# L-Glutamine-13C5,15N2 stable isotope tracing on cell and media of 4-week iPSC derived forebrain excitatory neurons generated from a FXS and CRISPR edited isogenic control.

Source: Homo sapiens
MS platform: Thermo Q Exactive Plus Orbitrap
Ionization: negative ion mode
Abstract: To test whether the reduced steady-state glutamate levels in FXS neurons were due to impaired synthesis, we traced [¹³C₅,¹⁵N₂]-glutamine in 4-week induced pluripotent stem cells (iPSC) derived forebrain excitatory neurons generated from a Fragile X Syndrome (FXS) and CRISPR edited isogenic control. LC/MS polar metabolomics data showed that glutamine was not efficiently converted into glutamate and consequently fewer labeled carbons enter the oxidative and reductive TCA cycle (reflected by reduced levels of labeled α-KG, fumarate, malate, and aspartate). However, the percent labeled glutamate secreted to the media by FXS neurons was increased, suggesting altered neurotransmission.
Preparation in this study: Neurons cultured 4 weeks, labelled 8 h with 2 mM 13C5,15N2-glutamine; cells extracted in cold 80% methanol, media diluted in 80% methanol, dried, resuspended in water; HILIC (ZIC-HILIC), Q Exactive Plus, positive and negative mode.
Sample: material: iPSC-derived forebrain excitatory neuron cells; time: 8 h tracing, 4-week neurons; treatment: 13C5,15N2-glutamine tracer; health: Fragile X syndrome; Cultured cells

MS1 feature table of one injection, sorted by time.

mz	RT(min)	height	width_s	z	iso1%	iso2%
344.102	7.09	2.6e5	6	1	13	3
172.097	7.11	1.2e5	26	-	-	-
351.067	7.12	3.1e5	6	1	14	9
338.004	7.12	2.7e5	7	-	-	-
75.007	7.14	6.4e5	53	-	-	-
163.024	7.14	4.2e5	20	-	-	-
186.020	7.14	1.7e5	9	-	-	-
103.002	7.14	1.7e5	17	-	-	-
166.034	7.14	1.4e5	14	-	-	-
204.031	7.14	1.3e5	7	-	-	-
80.915	7.16	5.4e5	14	-	-	-
78.917	7.16	4.7e5	14	-	-	-
258.982	7.16	1.2e5	7	-	-	-
260.980	7.16	1.1e5	8	-	-	-
220.007	7.16	9.5e4	11	-	-	-
353.090	7.16	9.3e4	8	-	-	-
322.058	7.17	1.5e5	7	-	-	-
221.997	7.19	2.2e5	8	-	-	-
308.995	7.19	1.0e5	9	-	-	-
257.819	7.19	9.8e4	4	-	-	-
74.992	7.19	9.7e4	56	-	-	-
255.822	7.19	9.5e4	4	-	-	-
157.011	7.19	9.5e4	9	-	-	-
323.079	7.19	8.2e5	10	1	11	-
293.049	7.21	7.3e5	7	1	8	-
145.051	7.21	3.5e5	10	-	-	-
92.927	7.21	2.7e5	6	-	-	-
323.060	7.21	2.3e5	6	-	-	-
322.083	7.21	2.3e5	9	-	-	-
130.040	7.21	1.5e5	27	-	-	-
157.051	7.21	1.4e5	27	-	-	-
133.051	7.21	1.3e5	27	-	-	-
175.062	7.21	9.2e4	23	-	-	-
309.064	7.23	6.9e5	8	1	9	2
117.018	7.23	2.7e5	9	-	-	-
135.021	7.23	1.1e5	17	-	-	-
107.024	7.23	1.1e5	7	-	-	-
411.106	7.23	1.1e5	7	1	18	-
238.936	7.23	8.8e4	8	-	-	-
98.965	7.26	7.4e5	6	-	-	-
192.988	7.26	5.1e5	10	-	-	-
271.067	7.26	1.9e5	7	-	-	-
313.024	7.26	1.8e5	7	1	12	-
308.067	7.26	1.8e5	7	-	-	-
194.985	7.26	1.5e5	10	-	-	-
91.029	7.28	2.2e5	11	-	-	-
529.163	7.28	2.0e5	7	1	24	7
334.992	7.29	3.2e5	11	1	9	9
325.095	7.29	1.5e5	11	-	-	-
209.060	7.31	3.6e5	10	-	-	-
194.996	7.31	2.6e5	9	-	-	-
383.027	7.31	1.2e5	5	-	-	-
170.832	7.31	1.2e5	24	-	-	-
136.891	7.31	1.1e5	23	-	-	-
201.077	7.31	9.5e4	11	-	-	-
369.004	7.31	9.4e4	9	-	-	-
371.001	7.31	9.0e4	7	-	-	-
269.014	7.31	2.8e5	7	-	-	-
238.007	7.33	8.0e5	6	-	-	-
85.028	7.33	8.0e5	6	-	-	-
74.023	7.33	3.4e5	37	-	-	-
315.985	7.33	3.0e5	6	-	-	-
134.978	7.33	1.6e5	13	-	-	-
394.958	7.33	1.5e5	7	1	22	-
161.025	7.33	1.4e5	9	-	-	-
424.127	7.33	1.3e5	9	1	14	-
317.980	7.33	1.2e5	6	1	32	-
349.006	7.33	1.2e5	6	-	-	-
260.078	7.33	9.0e4	9	-	-	-
342.120	7.33	1.4e5	10	-	-	-
240.003	7.33	9.9e4	6	-	-	-
258.921	7.35	5.6e5	8	-	-	-
206.049	7.35	4.1e5	7	-	-	-
276.932	7.35	4.0e5	8	-	-	-
163.839	7.35	3.9e5	11	-	-	-
165.836	7.35	3.8e5	11	-	-	-
162.841	7.35	3.6e5	10	-	-	-
377.086	7.35	3.3e5	10	1	9	38
323.038	7.35	2.7e5	9	-	-	-
287.912	7.35	2.6e5	9	1	16	37
335.043	7.35	2.3e5	13	-	-	-
218.103	7.35	1.7e5	10	-	-	-
362.068	7.35	1.5e5	5	-	-	-
212.928	7.35	1.4e5	9	-	-	-
406.902	7.35	1.2e5	9	1	28	11
167.834	7.35	1.2e5	14	-	-	-
329.153	7.35	1.1e5	14	-	-	-
362.028	7.35	1.1e5	9	-	-	-
166.834	7.35	1.0e5	9	-	-	-
278.125	7.35	1.0e5	8	-	-	-
178.071	7.35	1.0e5	9	-	-	-
347.009	7.35	1.0e5	6	1	14	-
110.060	7.35	1.0e5	9	-	-	-
335.902	7.35	9.5e4	7	-	-	-
196.060	7.35	9.2e4	9	-	-	-
292.140	7.35	8.7e4	10	-	-	-
288.909	7.36	8.5e5	9	-	-	-
330.919	7.36	7.3e5	7	1	27	51
336.899	7.36	3.1e5	7	1	26	-
311.912	7.36	2.4e5	7	-	-	-
328.169	7.36	1.9e5	11	-	-	-
329.923	7.36	1.8e5	8	-	-	-
292.892	7.36	1.1e5	7	-	-	-
314.126	7.36	1.0e5	7	-	-	-
198.954	7.38	8.5e5	9	-	-	-
142.050	7.38	7.8e5	7	-	-	-
172.957	7.38	6.8e5	9	-	-	-
209.934	7.38	4.7e5	10	-	-	-
246.057	7.38	3.6e5	10	1	10	27
284.049	7.38	3.2e5	9	-	-	-
164.839	7.38	3.0e5	10	-	-	-
234.921	7.38	2.2e5	7	-	-	-
233.924	7.38	2.2e5	9	-	-	-
197.957	7.38	2.2e5	9	-	-	-
154.946	7.38	2.1e5	10	-	-	-
220.082	7.38	2.1e5	7	-	-	-
310.902	7.38	1.9e5	7	1	21	16
194.083	7.38	1.8e5	11	-	-	-
211.931	7.38	1.7e5	10	-	-	-
152.883	7.38	1.6e5	16	-	-	-
214.072	7.38	1.6e5	10	-	-	-
134.883	7.38	1.5e5	6	-	-	-
292.104	7.38	1.5e5	9	-	-	-
257.925	7.38	1.5e5	6	-	-	-
254.939	7.38	1.4e5	5	-	-	-
154.061	7.38	1.2e5	10	-	-	-
214.048	7.38	1.2e5	6	-	-	-
248.018	7.38	1.1e5	5	-	-	-
303.049	7.38	1.1e5	11	-	-	-
146.045	7.38	1.1e5	11	-	-	-
234.931	7.38	1.1e5	8	-	-	-
108.901	7.38	1.1e5	10	-	-	-
259.921	7.38	1.0e5	6	-	-	-
288.090	7.38	5.1e5	7	1	18	3
252.941	7.38	2.4e5	6	-	-	-
364.889	7.38	2.2e5	6	1	20	49
268.902	7.38	1.6e5	10	-	-	-
295.050	7.38	1.5e5	10	-	-	-
316.081	7.40	7.9e5	7	1	8	31
207.068	7.40	4.2e5	9	-	-	-
294.994	7.40	3.2e5	7	-	-	-
232.082	7.40	2.6e5	7	-	-	-
384.078	7.40	2.1e5	7	1	15	-
262.093	7.40	2.1e5	7	1	14	-
150.886	7.40	1.6e5	14	-	-	-
146.866	7.40	1.6e5	10	-	-	-
268.801	7.40	1.5e5	10	-	-	-
338.050	7.40	1.5e5	7	1	16	45
144.869	7.40	1.5e5	10	-	-	-
202.072	7.40	1.3e5	9	-	-	-
116.003	7.40	1.2e5	10	-	-	-
346.891	7.40	1.1e5	6	-	-	-
275.935	7.40	1.1e5	7	-	-	-
250.007	7.40	1.0e5	6	-	-	-
270.798	7.40	9.8e4	8	-	-	-
206.071	7.40	9.7e4	9	-	-	-
310.971	7.40	9.1e4	6	-	-	-
193.035	7.40	8.8e4	14	-	-	-
290.906	7.40	8.8e4	8	-	-	-
363.023	7.41	2.0e5	7	1	7	-
158.081	7.43	4.2e5	19	-	-	-
251.004	7.43	3.3e5	7	-	-	-
390.982	7.43	2.8e5	7	1	14	9
105.018	7.43	2.4e5	14	-	-	-
372.971	7.43	1.8e5	7	1	12	-
88.003	7.43	1.3e5	11	-	-	-
102.018	7.43	1.2e5	16	-	-	-
163.039	7.43	1.1e5	19	-	-	-
480.117	7.43	1.0e5	6	1	13	-
195.050	7.43	9.9e4	11	-	-	-
152.071	7.43	8.9e4	11	-	-	-
136.862	7.43	8.9e4	24	-	-	-
338.063	7.45	5.9e5	13	1	10	34
147.029	7.45	5.8e5	10	-	-	-
381.085	7.45	2.9e5	6	1	17	-
383.047	7.45	2.8e5	6	-	-	-
126.935	7.45	2.7e5	119	-	-	-
391.033	7.45	2.3e5	5	1	14	-
396.021	7.45	1.6e5	10	-	-	-
76.969	7.47	8.1e5	4	-	-	-
162.838	7.47	6.9e5	23	-	-	-
160.841	7.47	6.8e5	24	-	-	-
132.867	7.47	3.2e5	24	-	-	-
134.894	7.47	3.0e5	23	-	-	-
164.835	7.47	2.2e5	22	-	-	-
472.131	7.47	2.2e5	6	1	24	-
361.008	7.47	1.7e5	12	1	11	-
583.198	7.47	9.6e4	7	1	33	-
171.831	7.47	9.4e4	20	-	-	-
143.053	7.47	8.8e4	11	-	-	-
195.810	7.50	8.1e5	11	-	-	-
199.804	7.50	4.8e5	10	-	-	-
323.079	7.50	3.3e5	27	1	10	-
91.029	7.50	1.9e5	4	-	-	-
169.833	7.50	1.8e5	20	-	-	-
134.864	7.50	1.7e5	23	-	-	-
167.836	7.50	1.3e5	11	-	-	-
398.018	7.50	1.0e5	12	-	-	-
322.083	7.50	9.6e4	10	-	-	-
369.121	7.50	3.3e5	7	1	15	-
475.057	7.50	8.8e4	7	1	20	-
71.012	7.52	8.1e5	6	-	-	-
380.073	7.52	1.8e5	7	-	-	-
97.028	7.52	1.4e5	6	-	-	-
154.086	7.52	1.0e5	119	-	-	-
100.984	7.52	9.4e4	11	-	-	-
176.071	7.52	9.1e4	14	-	-	-
378.073	7.53	2.4e5	10	-	-	-
470.169	7.53	1.6e5	10	1	24	-
143.034	7.54	6.1e5	6	-	-	-
255.822	7.54	1.8e5	5	-	-	-
157.086	7.54	1.8e5	135	-	-	-
318.010	7.54	1.4e5	10	-	-	-
319.007	7.55	5.6e5	10	1	14	35
257.819	7.55	1.6e5	6	-	-	-
83.012	7.57	6.0e5	6	-	-	-
87.044	7.57	3.9e5	69	-	-	-
468.153	7.57	3.3e5	10	1	19	-
282.119	7.57	3.0e5	17	-	-	-
215.010	7.57	2.3e5	17	-	-	-
425.065	7.57	1.5e5	5	1	15	22
246.062	7.57	1.3e5	13	-	-	-
403.082	7.57	1.1e5	10	1	21	-
467.157	7.57	9.9e4	9	-	-	-
341.895	7.57	1.4e5	6	-	-	-
303.921	7.57	1.1e5	6	-	-	-
149.044	7.59	5.9e5	6	-	-	-
233.043	7.59	2.3e5	10	-	-	-
236.114	7.59	2.0e5	16	-	-	-
217.018	7.59	1.8e5	11	-	-	-
302.086	7.59	1.5e5	9	-	-	-
275.000	7.59	1.2e5	9	-	-	-
339.898	7.59	1.1e5	4	-	-	-
305.918	7.59	1.1e5	6	-	-	-
135.044	7.62	4.4e5	219	-	-	-
236.077	7.62	2.4e5	18	-	-	-
90.970	7.62	9.3e4	14	-	-	-
74.023	7.64	6.4e5	14	-	-	-
153.016	7.64	2.0e5	31	-	-	-
161.037	7.64	1.5e5	7	-	-	-
113.019	7.64	1.3e5	6	-	-	-
127.019	7.64	8.8e4	7	-	-	-
172.035	7.66	7.5e5	9	-	-	-
217.037	7.66	5.2e5	17	1	15	-
215.055	7.66	2.3e5	10	-	-	-
161.051	7.66	1.3e5	7	-	-	-
262.068	7.66	9.0e4	6	-	-	-
377.100	7.67	8.9e4	10	-	-	-
116.034	7.69	2.1e5	34	-	-	-
212.054	7.69	1.7e5	13	-	-	-
367.061	7.69	1.1e5	11	-	-	-
535.182	7.69	2.7e5	10	1	22	-
118.053	7.71	3.1e5	4	-	-	-
302.128	7.71	1.4e5	10	-	-	-
179.063	7.71	1.1e5	7	-	-	-
116.927	7.71	9.7e4	6	-	-	-
235.075	7.72	3.0e5	11	-	-	-
73.028	7.73	7.8e5	13	-	-	-
250.093	7.73	3.6e5	7	-	-	-
132.056	7.73	3.2e5	6	-	-	-
122.063	7.73	2.9e5	13	-	-	-
145.050	7.73	2.8e5	6	-	-	-
200.053	7.73	2.5e5	11	-	-	-
135.011	7.73	2.2e5	35	-	-	-
144.066	7.73	2.0e5	47	-	-	-
200.041	7.73	1.6e5	10	-	-	-
111.055	7.73	1.4e5	11	-	-	-
194.063	7.73	1.4e5	6	-	-	-
259.091	7.73	1.2e5	7	-	-	-
123.044	7.73	1.2e5	16	-	-	-
202.071	7.73	1.1e5	14	-	-	-
114.018	7.73	1.1e5	8	-	-	-
215.135	7.73	1.0e5	7	-	-	-
171.066	7.73	1.0e5	7	-	-	-
278.124	7.73	8.9e4	4	-	-	-
154.061	7.76	8.3e5	6	-	-	-
72.008	7.76	6.1e5	10	-	-	-
139.983	7.76	5.9e5	14	-	-	-
147.029	7.76	3.6e5	13	-	-	-
117.018	7.76	2.8e5	16	-	-	-
119.047	7.76	2.6e5	11	-	-	-
278.088	7.76	2.6e5	17	-	-	-
215.009	7.76	1.9e5	18	-	-	-
367.074	7.76	1.7e5	8	-	-	-
79.955	7.76	1.5e5	7	-	-	-
458.152	7.76	1.3e5	10	-	-	-
367.143	7.76	1.3e5	8	-	-	-
366.133	7.76	9.6e4	7	-	-	-
305.104	7.78	2.4e5	9	-	-	-
251.096	7.78	9.6e4	13	-	-	-
438.142	7.78	9.2e4	8	-	-	-
508.198	7.80	2.7e5	7	-	-	-
222.062	7.80	2.4e5	17	-	-	-
106.980	7.80	2.1e5	28	-	-	-
206.066	7.80	2.0e5	10	-	-	-
533.153	7.80	1.5e5	10	-	-	-
226.098	7.80	1.5e5	11	-	-	-
185.027	7.80	1.3e5	18	-	-	-
234.098	7.80	1.2e5	8	-	-	-
96.984	7.80	1.1e5	14	-	-	-
73.017	7.80	1.0e5	6	-	-	-
637.245	7.80	9.1e4	10	-	-	-
139.006	7.80	8.8e4	23	-	-	-
103.998	7.80	8.8e4	8	-	-	-
455.167	7.81	9.2e4	8	-	-	-
246.076	7.83	5.3e5	14	-	-	-
651.242	7.83	4.8e5	11	-	-	-
629.259	7.83	2.2e5	10	-	-	-
165.032	7.83	1.9e5	8	-	-	-
312.172	7.83	1.7e5	30	-	-	-
113.019	7.83	1.6e5	10	-	-	-
89.019	7.83	1.2e5	7	-	-	-
185.154	7.83	1.2e5	87	-	-	-
79.955	7.83	1.0e5	8	-	-	-
307.115	7.83	5.2e5	17	1	14	-
296.102	7.83	1.8e5	12	-	-	-
88.039	7.85	8.4e5	16	-	-	-
367.086	7.85	4.7e5	17	-	-	-
266.105	7.85	4.5e5	12	-	-	-
254.104	7.85	4.5e5	11	-	-	-
314.111	7.85	4.1e5	11	-	-	-
223.096	7.85	2.6e5	10	-	-	-
463.094	7.85	2.4e5	23	-	-	-
170.996	7.85	2.1e5	34	-	-	-
183.071	7.85	1.4e5	14	-	-	-
133.065	7.85	1.2e5	33	-	-	-
268.058	7.85	9.2e4	17	-	-	-
385.116	7.86	3.7e5	24	-	-	-
296.115	7.86	2.7e5	13	-	-	-
417.155	7.88	3.1e5	25	1	16	-
236.094	7.88	2.4e5	11	-	-	-
367.151	7.88	1.6e5	18	-	-	-
417.188	7.88	1.5e5	30	-	-	-
310.114	7.88	1.4e5	8	-	-	-
78.532	7.88	1.3e5	18	-	-	-
193.035	7.88	1.3e5	13	-	-	-
312.132	7.88	1.3e5	16	-	-	-
501.179	7.88	7.7e5	10	-	-	-
297.153	7.88	4.0e5	28	-	-	-
310.126	7.88	1.8e5	11	-	-	-
308.112	7.90	2.8e5	18	-	-	-
117.018	7.90	2.8e5	24	-	-	-
349.161	7.90	2.5e5	12	-	-	-
171.102	7.90	1.7e5	7	-	-	-
112.015	7.90	1.6e5	16	-	-	-
206.083	7.90	1.5e5	11	-	-	-
123.901	7.90	1.2e5	13	-	-	-
340.203	7.90	1.2e5	14	-	-	-
367.054	7.90	1.1e5	14	-	-	-
188.092	7.90	1.1e5	10	-	-	-
312.119	7.90	1.1e5	11	-	-	-
146.045	7.90	1.0e5	6	-	-	-
127.019	7.90	9.1e4	6	-	-	-
491.178	7.90	1.2e5	11	-	-	-
325.184	7.92	8.6e5	31	-	-	-
223.090	7.92	3.3e5	11	-	-	-
239.023	7.92	2.2e5	11	-	-	-
116.927	7.92	1.9e5	13	-	-	-
176.043	7.92	1.7e5	10	-	-	-
162.022	7.92	1.6e5	7	-	-	-
367.179	7.92	1.5e5	8	-	-	-
317.024	7.92	1.2e5	10	-	-	-
238.128	7.92	1.1e5	17	-	-	-
314.307	7.92	1.0e5	9	-	-	-
339.032	7.92	9.8e4	14	-	-	-
367.028	7.92	9.1e4	10	-	-	-
549.174	7.93	6.4e5	21	-	-	-
238.095	7.93	3.5e5	25	-	-	-
155.058	7.95	8.1e5	11	-	-	-
367.081	7.95	7.0e5	24	-	-	-
339.200	7.95	4.6e5	28	-	-	-
265.148	7.95	4.1e5	34	-	-	-
84.008	7.95	3.9e5	262	-	-	-
299.099	7.95	3.0e5	8	-	-	-
136.050	7.95	2.6e5	10	-	-	-
314.141	7.95	2.5e5	14	-	-	-
113.019	7.95	2.5e5	7	-	-	-
132.037	7.95	2.3e5	21	-	-	-
239.087	7.95	2.0e5	22	-	-	-
462.129	7.95	2.0e5	14	1	26	-
367.157	7.95	1.9e5	12	-	-	-
207.050	7.95	1.8e5	33	-	-	-
366.085	7.95	1.6e5	21	-	-	-
151.984	7.95	1.6e5	13	-	-	-
92.046	7.95	1.5e5	6	-	-	-
236.105	7.95	1.5e5	8	-	-	-
96.016	7.95	1.4e5	6	-	-	-
292.141	7.95	1.3e5	11	-	-	-
381.101	7.95	1.1e5	6	-	-	-
516.172	7.95	1.1e5	12	-	-	-
238.075	7.95	1.0e5	8	-	-	-
314.167	7.95	9.8e4	7	-	-	-
185.154	7.95	9.8e4	6	-	-	-
314.090	7.95	9.2e4	14	-	-	-
113.031	7.95	8.9e4	8	-	-	-
277.074	7.95	8.8e4	19	-	-	-
269.088	7.95	3.0e5	12	-	-	-
297.039	7.95	1.2e5	11	-	-	-
102.026	7.97	7.8e5	31	-	-	-
110.071	7.97	6.2e5	14	-	-	-
